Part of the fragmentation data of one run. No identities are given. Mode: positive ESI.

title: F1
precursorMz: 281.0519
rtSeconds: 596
peaks:
  123.1360: 7
  135.1419: 4
  168.1929: 6
  169.2112: 10
  183.2114: 4
  193.2022: 9
  205.1132: 5
  207.0959: 14
  217.1316: 4
  219.1575: 4
  221.1074: 25
  223.1758: 15
  235.1021: 17
  237.0479: 4
  245.2151: 16
  253.1231: 5
  263.1102: 100
  264.2894: 6

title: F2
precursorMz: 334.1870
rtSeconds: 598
peaks:
  97.1163: 39
  99.0625: 20
  101.0800: 39
  109.0833: 26
  113.0565: 24
  115.1272: 25
  131.0815: 11
  141.1248: 15
  149.1038: 19
  157.1686: 14
  167.1442: 14
  169.1850: 21
  171.1699: 45
  204.1205: 17
  277.1141: 11
  299.2331: 35
  316.3552: 51
  317.1271: 100

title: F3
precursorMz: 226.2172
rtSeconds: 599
peaks:
  123.1556: 20
  126.1335: 4
  138.1089: 4
  140.1390: 5
  141.0415: 68
  150.1912: 12
  152.1481: 3
  153.1871: 3
  166.0968: 58
  167.1073: 100
  178.1569: 3
  184.1149: 3
  190.2021: 5
  198.0814: 3
  208.2272: 66
  209.2008: 24

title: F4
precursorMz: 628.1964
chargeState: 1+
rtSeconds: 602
peaks:
  223.0393: 41
  243.2765: 8
  355.0685: 12
  371.0792: 85
  415.2608: 16
  439.2740: 6
  445.1544: 46
  477.2092: 12
  498.3980: 6
  526.1326: 7
  543.1225: 15
  565.2593: 7
  568.1045: 11
  570.3358: 12
  592.3365: 14
  593.2456: 51
  610.4624: 34
  611.5178: 100

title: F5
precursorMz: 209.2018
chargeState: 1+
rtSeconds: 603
peaks:
  100.0853: 11
  113.0426: 4
  137.1187: 2
  139.1248: 16
  149.0354: 43
  151.1085: 11
  152.0995: 20
  163.1155: 8
  166.9290: 32
  173.1984: 3
  177.1747: 4
  182.2030: 30
  191.0536: 100
  192.1375: 12
  192.9341: 9
  194.9633: 5

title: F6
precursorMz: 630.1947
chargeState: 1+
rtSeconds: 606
peaks:
  207.1620: 18
  211.1588: 18
  223.1195: 47
  224.1659: 11
  225.2849: 11
  241.0897: 10
  269.2488: 16
  371.1233: 76
  372.2003: 14
  373.1895: 86
  447.1975: 64
  530.4520: 10
  570.7000: 17
  593.9862: 20
  595.1996: 100
  610.5421: 12
  612.3278: 40
  613.4958: 28

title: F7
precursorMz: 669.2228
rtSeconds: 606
peaks:
  369.1971: 28
  395.2939: 13
  453.3445: 21
  481.2911: 13
  527.2802: 16
  536.5725: 17
  537.2321: 31
  539.2625: 27
  553.2205: 16
  581.4861: 19
  584.1985: 22
  585.3239: 14
  587.0540: 18
  609.2032: 56
  611.2437: 72
  625.8271: 21
  637.2900: 14
  651.3718: 100

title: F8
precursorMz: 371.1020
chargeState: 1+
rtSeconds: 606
peaks:
  149.0453: 7
  266.9998: 60
  268.9788: 4
  281.0522: 12
  285.0106: 100
  299.0628: 7
  339.0402: 3
  355.0709: 55

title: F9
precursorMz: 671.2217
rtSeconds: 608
peaks:
  223.0928: 38
  239.1698: 35
  293.2116: 36
  374.9322: 65
  395.3984: 46
  449.0723: 50
  521.5896: 43
  523.2640: 90
  541.4109: 49
  553.4945: 47
  583.3248: 54
  586.2389: 66
  590.1175: 37
  611.1078: 90
  645.8506: 36
  653.0187: 68
  653.7227: 100
  654.5045: 67

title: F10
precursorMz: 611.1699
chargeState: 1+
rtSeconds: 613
peaks:
  323.1964: 13
  355.2507: 100
  356.1256: 99
  367.1859: 14
  453.2554: 13
  481.2805: 15
  511.2603: 15
  523.2628: 24
  526.0970: 13
  535.0226: 13
  537.3710: 18
  551.4886: 50
  553.2767: 40
  555.2855: 24
  567.1888: 26
  578.2020: 21
  593.2220: 54
  594.3214: 37

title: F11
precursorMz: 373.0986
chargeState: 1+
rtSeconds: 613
peaks:
  115.8719: 2
  116.1308: 3
  149.0447: 4
  181.8020: 2
  200.9502: 3
  233.2235: 3
  243.2571: 2
  266.9994: 13
  268.0008: 9
  268.9967: 51
  283.0497: 8
  285.0103: 25
  286.0112: 11
  287.0077: 100
  301.0575: 4
  357.0690: 99

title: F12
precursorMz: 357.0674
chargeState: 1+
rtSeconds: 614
peaks:
  267.0054: 27
  267.9700: 39
  268.9988: 100
  269.9180: 11
  271.1087: 8
  285.0410: 5
  286.2996: 9
  287.1168: 20
  288.0218: 2
  296.9456: 3
  315.0037: 3
  339.2969: 10
  340.2075: 7
  341.1333: 6

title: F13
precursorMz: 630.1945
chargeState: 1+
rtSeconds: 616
peaks:
  175.1339: 15
  223.1780: 38
  371.1716: 51
  371.9913: 26
  373.2372: 62
  391.0693: 22
  426.4375: 24
  446.1540: 17
  447.2422: 51
  470.3399: 15
  498.4241: 22
  561.4566: 26
  570.4212: 39
  593.0944: 16
  595.2087: 100
  611.5204: 21
  612.7981: 28
  613.6943: 18

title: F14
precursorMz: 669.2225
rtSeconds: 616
peaks:
  236.9945: 19
  381.0915: 20
  397.0726: 19
  481.3596: 21
  497.1771: 25
  517.7651: 19
  559.3632: 17
  561.6423: 58
  584.0468: 30
  591.1090: 32
  605.2130: 40
  606.2347: 18
  609.1218: 63
  611.3402: 48
  633.1722: 42
  651.2483: 100
  652.4763: 21
  660.4555: 17

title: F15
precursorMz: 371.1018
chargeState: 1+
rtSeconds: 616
peaks:
  149.0452: 6
  266.9998: 56
  268.9792: 4
  281.0520: 11
  285.0106: 100
  299.0636: 7
  355.0708: 57

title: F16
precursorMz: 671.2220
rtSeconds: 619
peaks:
  235.1134: 20
  383.2764: 13
  467.4842: 22
  511.2930: 25
  541.3731: 13
  557.1402: 21
  567.3807: 14
  577.1484: 13
  583.3689: 13
  586.0726: 28
  589.1999: 13
  596.9637: 16
  597.6956: 27
  611.2455: 58
  613.1979: 47
  652.8333: 17
  653.5136: 100
  654.5343: 29

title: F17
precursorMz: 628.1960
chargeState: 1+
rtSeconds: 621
peaks:
  223.0834: 16
  325.0086: 7
  355.1457: 10
  371.1538: 26
  383.2023: 9
  415.2581: 34
  445.1879: 12
  477.3423: 11
  540.1944: 6
  543.1479: 23
  566.7293: 6
  568.0981: 16
  570.0028: 16
  583.8391: 6
  584.9368: 7
  592.9849: 13
  610.2930: 62
  611.4659: 100

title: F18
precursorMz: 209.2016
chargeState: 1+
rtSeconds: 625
peaks:
  109.0907: 2
  113.0935: 8
  121.1164: 5
  123.0303: 2
  137.0148: 5
  139.1273: 22
  149.0446: 32
  151.0890: 11
  153.1574: 7
  163.1679: 9
  167.1063: 31
  173.1684: 5
  177.0689: 5
  181.1869: 6
  182.2051: 32
  191.0899: 90
  192.2080: 9
  209.2041: 100

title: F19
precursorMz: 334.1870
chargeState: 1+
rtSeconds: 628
peaks:
  97.0392: 40
  99.1179: 15
  100.9703: 35
  111.1008: 11
  113.0893: 33
  115.0689: 37
  123.0856: 14
  141.0971: 11
  149.0123: 22
  167.0731: 17
  169.0963: 23
  171.0520: 44
  204.1977: 15
  257.2480: 15
  271.1487: 14
  298.9681: 27
  316.2630: 28
  317.1967: 100

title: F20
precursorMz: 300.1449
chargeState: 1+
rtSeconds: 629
peaks:
  168.1857: 4
  183.2333: 4
  240.0935: 10
  241.1176: 21
  242.2585: 13
  254.3136: 13
  258.2380: 3
  259.1985: 3
  264.1519: 12
  265.2024: 6
  282.1465: 28
  283.2495: 100

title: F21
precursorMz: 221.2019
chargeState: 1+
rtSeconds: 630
peaks:
  113.1219: 3
  121.0600: 6
  123.1384: 6
  125.1312: 7
  132.9410: 6
  135.0460: 2
  139.0311: 2
  143.1306: 6
  158.9322: 3
  162.0213: 3
  163.0732: 16
  165.1856: 6
  173.0484: 3
  175.1446: 29
  177.2098: 16
  193.2321: 7
  203.1478: 100
  204.1513: 15

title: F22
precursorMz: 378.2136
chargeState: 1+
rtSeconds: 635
peaks:
  97.0644: 100
  99.0228: 60
  99.0442: 86
  115.0758: 97
  123.0809: 78
  125.0172: 53
  134.0092: 52
  136.1156: 58
  141.0540: 59
  212.8319: 72
  249.1654: 57
  261.0470: 61
  318.0260: 52
  339.3870: 57

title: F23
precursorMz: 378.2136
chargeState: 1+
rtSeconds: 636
peaks:
  97.0610: 39
  99.0259: 28
  101.1194: 19
  111.0480: 16
  115.1398: 13
  123.0823: 28
  137.0874: 15
  157.0595: 15
  248.1848: 28
  304.1921: 13
  315.3612: 11
  318.0625: 13
  319.1388: 13
  320.2345: 17
  336.8759: 14
  342.3632: 16
  360.2604: 100
  361.1249: 75

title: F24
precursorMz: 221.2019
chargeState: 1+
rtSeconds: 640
peaks:
  109.0497: 4
  123.0462: 7
  139.1233: 4
  149.1567: 5
  151.1993: 5
  157.1434: 5
  159.1523: 3
  161.1949: 22
  162.0743: 7
  163.1673: 18
  164.0351: 5
  165.1038: 10
  175.2140: 22
  177.1235: 7
  179.1843: 34
  193.1011: 18
  203.1591: 100
  204.1330: 25

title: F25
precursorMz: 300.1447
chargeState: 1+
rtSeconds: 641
peaks:
  155.0627: 4
  170.1222: 4
  186.2260: 4
  225.1044: 6
  238.9694: 6
  240.0858: 15
  241.1628: 16
  254.2191: 11
  255.2917: 9
  257.1184: 4
  264.2269: 5
  264.9932: 4
  282.1680: 34
  283.1574: 100

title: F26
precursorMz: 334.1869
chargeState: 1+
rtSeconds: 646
peaks:
  97.1283: 25
  99.0866: 15
  101.0757: 31
  109.1283: 13
  111.0704: 23
  113.0800: 20
  115.0773: 19
  123.1544: 17
  141.0538: 14
  149.0948: 22
  157.0795: 15
  167.1266: 14
  169.0812: 29
  171.1096: 28
  273.9499: 12
  299.1453: 37
  316.1638: 34
  317.1272: 100

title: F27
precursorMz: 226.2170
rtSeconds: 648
peaks:
  93.0101: 2
  100.1290: 100
  113.1186: 4
  122.0899: 14
  124.1066: 9
  141.1353: 61
  150.1757: 28
  163.0739: 3
  166.1269: 73
  169.2207: 11
  173.2236: 2
  180.2213: 11
  182.2274: 3
  199.2048: 2
  208.1949: 83
  223.2459: 3

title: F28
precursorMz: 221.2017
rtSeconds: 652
peaks:
  113.1167: 4
  133.0526: 5
  137.1631: 3
  154.9933: 3
  159.1600: 4
  161.1126: 27
  164.1513: 4
  165.1948: 11
  173.1236: 2
  175.0976: 43
  175.9791: 3
  177.1678: 15
  179.0073: 21
  203.1504: 100
  204.1508: 22

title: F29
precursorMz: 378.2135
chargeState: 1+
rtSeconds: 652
peaks:
  97.0645: 71
  99.0443: 94
  103.8961: 46
  115.0754: 100
  127.0045: 59
  130.9552: 64
  141.0910: 56
  218.7686: 50
  241.1152: 52
  267.6998: 59
  280.0583: 79
  360.1169: 58
  360.1868: 70

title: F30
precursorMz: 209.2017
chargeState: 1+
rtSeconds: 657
peaks:
  100.1139: 10
  107.0952: 3
  109.1289: 2
  111.0495: 2
  113.0988: 4
  121.1312: 4
  133.1259: 3
  135.1685: 8
  139.1470: 19
  149.1451: 37
  151.1409: 15
  153.1534: 10
  165.1501: 4
  167.1856: 38
  191.0872: 100
  192.2086: 11

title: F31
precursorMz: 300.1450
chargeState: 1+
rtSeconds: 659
peaks:
  168.0846: 1
  200.0862: 1
  240.1617: 1
  241.0864: 2
  242.0833: 1
  245.0703: 1
  254.2094: 1
  258.1300: 1
  258.9647: 1
  265.1259: 1
  282.1388: 6
  283.1902: 14
  300.1416: 100

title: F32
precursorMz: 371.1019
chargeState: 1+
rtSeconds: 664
peaks:
  149.0451: 5
  266.9998: 58
  268.9793: 4
  281.0522: 10
  285.0107: 100
  299.0620: 5
  339.0398: 4
  355.0710: 88

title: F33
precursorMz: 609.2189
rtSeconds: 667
peaks:
  323.1758: 14
  324.3136: 18
  423.2993: 13
  451.3253: 12
  479.2635: 27
  495.3502: 14
  521.2490: 15
  524.2330: 15
  527.1511: 13
  535.2176: 13
  549.1140: 75
  550.2169: 14
  551.2713: 55
  565.2150: 23
  573.1240: 27
  590.6666: 43
  591.3885: 100
  592.4352: 35

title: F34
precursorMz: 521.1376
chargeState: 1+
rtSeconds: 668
peaks:
  281.0296: 18
  282.0957: 10
  283.0109: 23
  299.1161: 5
  300.0836: 4
  301.0215: 5
  461.0812: 2
  463.1754: 2
  503.1654: 8
  504.3708: 10
  505.0802: 100

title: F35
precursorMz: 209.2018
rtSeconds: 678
peaks:
  113.0922: 7
  121.1242: 3
  123.1462: 4
  135.1671: 7
  137.1453: 3
  149.0299: 68
  151.1595: 12
  152.1951: 16
  153.0828: 7
  163.1751: 10
  165.1598: 4
  166.2013: 5
  167.1415: 57
  173.1446: 5
  181.0961: 7
  182.1772: 40
  191.1806: 100

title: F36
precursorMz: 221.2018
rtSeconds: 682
peaks:
  109.1203: 4
  121.1371: 4
  133.0211: 8
  149.1276: 4
  151.1717: 8
  159.1681: 5
  162.1289: 12
  163.1815: 25
  164.1971: 3
  165.1612: 14
  175.1213: 19
  177.1058: 12
  179.0617: 24
  185.1503: 8
  189.1789: 5
  193.1031: 18
  203.1367: 100
  204.1488: 19

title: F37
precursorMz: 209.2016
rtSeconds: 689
peaks:
  100.1333: 7
  113.1531: 5
  123.0845: 4
  135.0798: 6
  139.0691: 18
  149.1183: 46
  151.1225: 6
  152.1568: 19
  153.1080: 9
  163.1583: 10
  167.0488: 37
  173.2227: 3
  177.0749: 4
  181.0915: 6
  182.1752: 34
  191.0837: 100
  192.1848: 7

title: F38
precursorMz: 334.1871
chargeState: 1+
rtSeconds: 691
peaks:
  97.0593: 44
  99.0211: 29
  109.1145: 27
  113.1084: 36
  115.1051: 27
  123.0900: 21
  141.1763: 16
  149.0811: 32
  155.2020: 15
  157.0413: 21
  167.1425: 30
  169.1334: 36
  171.1103: 39
  204.1712: 16
  257.0172: 14
  299.1400: 33
  316.2825: 27
  317.1292: 100

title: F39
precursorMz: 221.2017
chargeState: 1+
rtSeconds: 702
peaks:
  68.9817: 5
  124.1522: 4
  133.0403: 4
  150.1036: 4
  151.0674: 4
  159.2039: 5
  161.2065: 13
  162.1522: 11
  163.1932: 21
  164.9993: 16
  173.1639: 6
  175.1881: 29
  177.1843: 18
  180.0661: 3
  185.1606: 3
  193.1526: 18
  203.1208: 100
  204.1767: 37

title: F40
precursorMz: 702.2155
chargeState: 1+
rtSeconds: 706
peaks:
  131.9518: 3
  147.0659: 5
  149.0443: 8
  185.8574: 3
  207.0313: 3
  223.0644: 29
  225.0448: 10
  266.9998: 11
  281.0521: 26
  285.0107: 22
  299.0618: 19
  339.3092: 3
  341.0184: 40
  355.0711: 100
  359.0293: 26
  396.1978: 3
  429.0906: 13
  478.8144: 3

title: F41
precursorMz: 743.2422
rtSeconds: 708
peaks:
  311.1914: 11
  337.1493: 11
  385.0888: 17
  439.3485: 11
  499.2698: 13
  527.2385: 12
  578.3978: 15
  593.1085: 15
  657.9537: 29
  667.9793: 12
  669.4565: 25
  681.4951: 13
  683.0024: 41
  683.8671: 15
  685.0793: 32
  699.0939: 22
  725.0552: 100
  726.1312: 39

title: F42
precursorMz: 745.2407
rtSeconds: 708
peaks:
  457.3993: 14
  477.3770: 14
  516.0232: 10
  557.1000: 12
  615.2070: 10
  629.1309: 11
  655.2816: 11
  657.1931: 13
  660.2668: 14
  671.2493: 14
  685.1758: 31
  686.6472: 21
  701.2124: 16
  704.5724: 10
  709.3254: 10
  727.5346: 100
  728.5575: 27
  736.2698: 13

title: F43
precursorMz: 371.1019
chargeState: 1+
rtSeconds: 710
peaks:
  149.0455: 5
  266.9998: 57
  268.9790: 4
  281.0518: 11
  285.0106: 100
  299.0626: 5
  339.0388: 4
  355.0709: 80

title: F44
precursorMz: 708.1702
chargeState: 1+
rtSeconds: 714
peaks:
  673.2802: 100

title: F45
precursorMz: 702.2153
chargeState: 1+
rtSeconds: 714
peaks:
  149.0455: 12
  207.0348: 5
  223.0645: 26
  225.0455: 8
  267.0000: 12
  281.0524: 26
  283.3275: 4
  285.0104: 29
  299.0623: 18
  341.0182: 36
  355.0708: 100
  359.0301: 24
  371.1043: 9
  429.0884: 13
  495.4106: 5
  498.8836: 4
  507.0027: 4
  606.7533: 4

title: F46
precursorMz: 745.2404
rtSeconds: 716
peaks:
  253.1222: 39
  313.1314: 19
  323.2082: 43
  375.0535: 28
  375.9437: 18
  405.1956: 24
  426.2175: 16
  433.3202: 75
  449.1014: 41
  450.0705: 34
  477.3553: 33
  524.1041: 27
  655.0504: 22
  660.1396: 20
  668.2733: 31
  685.8716: 40
  701.9772: 25
  727.4236: 100

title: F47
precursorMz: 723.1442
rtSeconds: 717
peaks:
  133.0862: 15
  168.9639: 6
  247.2070: 9
  271.9880: 7
  279.0228: 31
  291.7666: 7
  297.0332: 13
  315.7336: 6
  326.9830: 6
  333.7654: 7
  353.0430: 19
  465.0997: 6
  501.0750: 17
  575.0988: 24
  581.7471: 6
  600.1248: 7
  668.3550: 6
  723.1445: 100

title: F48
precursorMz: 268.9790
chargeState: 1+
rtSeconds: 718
peaks:
  123.1254: 29
  127.0723: 5
  137.1690: 10
  143.1017: 3
  155.0877: 6
  169.1102: 13
  170.1965: 8
  184.1294: 8
  191.2338: 12
  192.1976: 3
  199.1775: 4
  209.2263: 20
  211.1884: 9
  223.2579: 4
  233.1098: 27
  250.1081: 7
  251.2229: 100
  252.1806: 5

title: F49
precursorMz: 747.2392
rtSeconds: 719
peaks:
  357.1122: 19
  413.2175: 36
  455.1732: 16
  458.8829: 17
  485.2712: 30
  547.3010: 37
  559.3179: 26
  597.0165: 20
  662.5355: 36
  663.3345: 15
  687.4747: 33
  689.4815: 18
  692.5480: 16
  703.1111: 37
  728.7654: 18
  729.7080: 100
  730.6058: 29
  739.3016: 29

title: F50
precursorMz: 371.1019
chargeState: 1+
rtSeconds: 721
peaks:
  111.0441: 3
  129.0547: 3
  149.0459: 5
  266.9996: 60
  268.9816: 3
  281.0528: 8
  285.0105: 100
  299.0627: 6
  339.0401: 3
  355.0709: 78

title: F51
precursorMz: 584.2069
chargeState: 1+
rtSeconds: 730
peaks:
  369.1762: 3
  371.2501: 8
  373.1365: 12
  454.0396: 3
  465.2469: 3
  495.4136: 3
  498.9901: 8
  519.3571: 3
  521.0304: 100
  523.3372: 3
  524.3386: 5
  525.3786: 4
  526.2912: 6
  539.8307: 3
  549.4403: 4
  565.3510: 4
  566.1481: 13
  567.3359: 57

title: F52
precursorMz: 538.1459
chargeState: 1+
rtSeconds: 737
peaks:
  281.3335: 5
  282.2466: 5
  309.1868: 4
  388.1278: 7
  408.2390: 5
  410.0636: 4
  419.7432: 7
  449.6729: 5
  453.0792: 14
  478.0548: 27
  479.1785: 11
  480.1629: 13
  494.0525: 5
  505.1178: 13
  508.3813: 6
  519.7104: 15
  520.5235: 29
  521.2946: 100

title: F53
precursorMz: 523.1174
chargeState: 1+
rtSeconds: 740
peaks:
  223.0689: 19
  225.0709: 15
  281.1583: 23
  283.0771: 22
  297.1505: 11
  299.1093: 19
  301.0510: 17
  337.1969: 11
  351.2314: 11
  435.2654: 10
  438.0779: 11
  449.2070: 14
  463.1082: 48
  465.1323: 16
  477.3683: 11
  487.3068: 9
  504.4107: 13
  505.3621: 100

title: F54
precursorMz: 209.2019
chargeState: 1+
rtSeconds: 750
peaks:
  113.0771: 5
  124.1127: 7
  135.1546: 6
  139.0876: 23
  149.0526: 56
  151.1574: 13
  153.1906: 8
  163.2103: 11
  166.1891: 6
  167.1064: 43
  173.1939: 7
  177.1267: 4
  181.1105: 4
  191.1208: 100
  192.1723: 17

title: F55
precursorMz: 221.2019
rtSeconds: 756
peaks:
  111.0724: 9
  125.1510: 7
  147.1756: 5
  147.9446: 6
  161.0811: 21
  161.9194: 12
  163.1499: 27
  164.1942: 7
  165.1123: 7
  175.1116: 25
  177.1704: 6
  179.1321: 20
  185.1586: 4
  189.2266: 4
  193.1042: 14
  203.2010: 100
  204.1636: 27
  206.2234: 10

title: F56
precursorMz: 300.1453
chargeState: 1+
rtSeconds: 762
peaks:
  215.0218: 5
  225.0753: 5
  239.1519: 7
  240.2209: 13
  241.1071: 10
  254.1100: 7
  264.2130: 12
  282.1734: 46
  283.1375: 100
  291.1173: 6

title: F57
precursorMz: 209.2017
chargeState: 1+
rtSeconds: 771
peaks:
  107.1357: 4
  111.1104: 4
  113.0389: 3
  121.1293: 4
  124.1231: 7
  135.1320: 8
  148.9731: 47
  151.1250: 11
  163.1608: 9
  166.1866: 4
  167.1092: 35
  173.1646: 4
  177.1345: 6
  181.1804: 6
  182.1989: 37
  191.0731: 100
  192.2096: 8

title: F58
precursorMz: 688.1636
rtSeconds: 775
peaks:
  133.0868: 22
  147.0668: 14
  149.0450: 25
  221.0856: 17
  223.0647: 44
  281.0516: 31
  299.0638: 15
  326.9694: 14
  341.0190: 15
  355.0710: 46
  357.0539: 13
  400.9850: 100
  415.0374: 71
  418.9943: 27
  460.9476: 29
  475.0054: 41
  489.0567: 58
  549.0230: 26

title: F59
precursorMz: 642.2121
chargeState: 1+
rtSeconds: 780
peaks:
  110.9260: 3
  213.8955: 3
  223.0643: 11
  226.1008: 3
  237.0802: 41
  249.0488: 3
  267.0002: 11
  281.0511: 16
  285.0104: 17
  299.0637: 14
  307.3640: 3
  323.7527: 4
  341.0185: 16
  355.0708: 100
  359.0273: 11
  429.0909: 4
  480.6732: 3
  595.2894: 4

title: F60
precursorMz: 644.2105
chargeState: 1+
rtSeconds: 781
peaks:
  223.0996: 8
  224.0611: 3
  225.0605: 5
  355.1382: 4
  356.2017: 4
  357.0089: 6
  371.0793: 14
  372.0551: 9
  373.1493: 22
  445.0486: 3
  446.1459: 3
  447.2012: 13
  578.9601: 4
  593.4973: 3
  595.0057: 100
  609.1670: 15
  627.3522: 3

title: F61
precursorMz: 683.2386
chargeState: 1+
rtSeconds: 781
peaks:
  325.1018: 21
  381.3282: 21
  439.1183: 29
  461.0338: 21
  465.3919: 22
  467.0462: 21
  555.2103: 34
  595.0521: 60
  596.0553: 40
  609.4100: 20
  623.2502: 100
  625.2411: 47
  639.1686: 20
  640.3360: 25
  664.7089: 53
  665.4440: 68
  666.4845: 40
  674.4159: 61

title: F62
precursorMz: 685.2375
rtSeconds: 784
peaks:
  341.2126: 6
  355.4232: 7
  430.1685: 9
  467.3093: 8
  468.5090: 10
  483.5844: 6
  555.5387: 17
  565.5459: 6
  570.5901: 7
  584.4567: 6
  596.5953: 7
  600.7933: 12
  625.3406: 38
  627.0279: 8
  627.7473: 7
  641.1500: 6
  667.5306: 100
  668.5363: 81

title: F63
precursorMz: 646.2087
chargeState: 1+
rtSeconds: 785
peaks:
  223.1593: 5
  224.1374: 8
  225.1296: 5
  357.0959: 8
  359.1046: 6
  372.2644: 6
  373.1951: 17
  374.1452: 7
  375.0773: 13
  447.0953: 8
  448.2260: 8
  449.1746: 6
  595.6595: 5
  597.0726: 100
  611.2218: 20
  628.4263: 6
  629.5325: 14
  637.8887: 9

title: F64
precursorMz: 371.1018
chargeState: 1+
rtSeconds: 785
peaks:
  133.0865: 3
  149.0455: 4
  181.0835: 2
  266.9998: 62
  268.9798: 4
  281.0523: 9
  285.0106: 100
  299.0627: 5
  339.0397: 3
  355.0708: 77

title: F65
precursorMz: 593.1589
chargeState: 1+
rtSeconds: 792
peaks:
  251.3014: 4
  355.1180: 8
  458.8618: 6
  463.0110: 8
  508.0264: 4
  509.0599: 6
  519.4512: 7
  532.6176: 9
  533.3657: 21
  534.5591: 4
  535.2740: 17
  549.3636: 6
  557.3469: 5
  574.5679: 18
  575.3846: 39
  576.2922: 6
  584.1138: 5
  585.1140: 100

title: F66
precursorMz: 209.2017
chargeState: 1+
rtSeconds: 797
peaks:
  111.0828: 2
  121.1451: 3
  123.1359: 4
  125.1109: 4
  137.0600: 2
  139.1712: 18
  149.0320: 46
  153.1248: 8
  163.1785: 5
  166.9915: 41
  167.9617: 2
  177.1534: 4
  181.2008: 4
  182.2137: 21
  191.1186: 100
  192.1615: 16

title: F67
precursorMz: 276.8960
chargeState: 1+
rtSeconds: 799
peaks:
  89.1176: 4
  111.0997: 7
  123.1171: 5
  135.0698: 12
  201.1944: 8
  203.1875: 11
  205.0965: 11
  207.2154: 5
  215.1754: 5
  218.2780: 100
  219.1218: 53
  221.1301: 9
  231.2051: 7
  233.2651: 10
  242.0419: 4
  248.1063: 5
  249.2412: 16
  259.2639: 69

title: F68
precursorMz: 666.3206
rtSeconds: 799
peaks:
  402.8693: 2
  445.0158: 7
  463.2148: 2
  486.8590: 6
  504.4320: 5
  505.2096: 11
  545.5909: 2
  546.9525: 28
  581.1664: 3
  589.0105: 3
  606.2848: 5
  607.2357: 5
  631.2462: 2
  647.6674: 9
  649.0659: 100
  649.7942: 5

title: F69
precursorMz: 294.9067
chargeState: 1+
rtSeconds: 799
peaks:
  207.1000: 4
  276.8963: 100
  294.9068: 45

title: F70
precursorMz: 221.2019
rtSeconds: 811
peaks:
  81.0974: 5
  111.1120: 9
  113.0493: 6
  123.0903: 12
  125.1326: 8
  139.1229: 5
  145.0802: 6
  148.8479: 4
  161.1313: 22
  162.0429: 13
  163.0677: 16
  175.2120: 33
  179.1806: 14
  185.2229: 8
  188.9897: 6
  193.1653: 18
  203.1544: 100
  204.1358: 33

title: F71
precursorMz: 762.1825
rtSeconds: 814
peaks:
  147.0661: 13
  149.0455: 46
  167.0563: 7
  221.0851: 33
  225.0446: 5
  239.0960: 8
  281.0526: 9
  285.0100: 4
  299.0641: 5
  344.9776: 4
  355.0708: 9
  400.9856: 22
  415.0371: 7
  418.9963: 6
  460.9530: 33
  534.9717: 100
  549.0244: 5
  623.0404: 5

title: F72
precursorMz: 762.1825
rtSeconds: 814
peaks:
  711.0415: 20
  726.5097: 22
  727.1369: 100

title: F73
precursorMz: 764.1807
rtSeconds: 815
peaks:
  90.1111: 18
  112.0119: 22
  118.1436: 18
  118.9504: 20
  149.0448: 68
  177.1442: 23
  199.8992: 21
  204.2006: 20
  219.1100: 21
  221.0866: 29
  308.8781: 22
  314.9295: 20
  337.7363: 21
  387.6584: 22
  525.6321: 21
  536.9703: 100
  562.8745: 24

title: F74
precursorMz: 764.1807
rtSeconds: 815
peaks:
  713.1436: 17
  729.0456: 100
  729.8281: 3

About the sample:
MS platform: LTQ Velos ETD
Run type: blank
Method: lipidomics LC-MS/MS positive mode
Dataset: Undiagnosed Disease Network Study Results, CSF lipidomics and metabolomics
